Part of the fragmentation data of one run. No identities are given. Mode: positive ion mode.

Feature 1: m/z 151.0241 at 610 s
over 70%: 81.071; 95.086 | 30 to 70%: 67.055; 100.025; 105.070; 109.065; 109.102; 123.117; 128.019; 151.024

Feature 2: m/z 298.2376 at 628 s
over 70%: 284.032 | 30 to 70%: 103.984; 224.206

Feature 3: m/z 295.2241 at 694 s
over 70%: 295.225 | 10 to 30%: 57.071; 67.055; 81.070; 95.086; 225.042 | up to 10%: 69.070; 71.086; 109.102; 119.086

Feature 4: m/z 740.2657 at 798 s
over 70%: 74.097 | 10 to 30%: 57.071

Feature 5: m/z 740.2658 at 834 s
over 70%: 74.097 | 10 to 30%: 57.071; 303.332 | up to 10%: 113.110

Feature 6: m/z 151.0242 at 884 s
over 70%: 81.070; 100.025; 109.101; 128.019; 151.024 | 30 to 70%: 105.003; 107.086; 109.065; 123.081; 146.029

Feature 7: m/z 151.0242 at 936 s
over 70%: 100.025; 128.020 | 30 to 70%: 81.070; 87.092; 93.070; 95.086; 109.066; 133.100; 151.025 | 10 to 30%: 118.013

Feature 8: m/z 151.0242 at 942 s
over 70%: 151.024 | 30 to 70%: 81.070; 93.071; 95.050; 95.086; 100.024; 109.065; 109.101; 128.019; 146.028

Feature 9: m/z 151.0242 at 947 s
over 70%: 128.019; 151.024 | 30 to 70%: 81.070; 95.086; 100.025; 105.070; 109.065; 116.965; 117.966 | 10 to 30%: 93.070

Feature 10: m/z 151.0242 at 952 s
over 70%: 151.024 | 30 to 70%: 100.025; 109.065; 117.966; 128.020 | 10 to 30%: 95.086; 107.086; 123.080; 140.983; 146.030

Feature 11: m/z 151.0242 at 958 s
over 70%: 151.024 | 30 to 70%: 131.953 | 10 to 30%: 81.070; 95.086; 105.070; 107.085; 109.065; 109.102; 116.966; 123.080

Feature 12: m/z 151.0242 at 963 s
over 70%: 81.070; 95.086; 109.065; 131.953; 151.024 | 30 to 70%: 93.054; 105.070; 109.102; 123.081; 133.101

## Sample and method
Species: Synechococcus elongatus PCC 7942
Mass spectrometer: Q Exactive HF
Study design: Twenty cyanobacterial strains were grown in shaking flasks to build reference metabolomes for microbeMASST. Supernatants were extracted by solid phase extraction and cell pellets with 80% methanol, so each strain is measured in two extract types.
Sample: material: culture supernatant; setting: shaking flask culture; extract: solid phase extraction
Title: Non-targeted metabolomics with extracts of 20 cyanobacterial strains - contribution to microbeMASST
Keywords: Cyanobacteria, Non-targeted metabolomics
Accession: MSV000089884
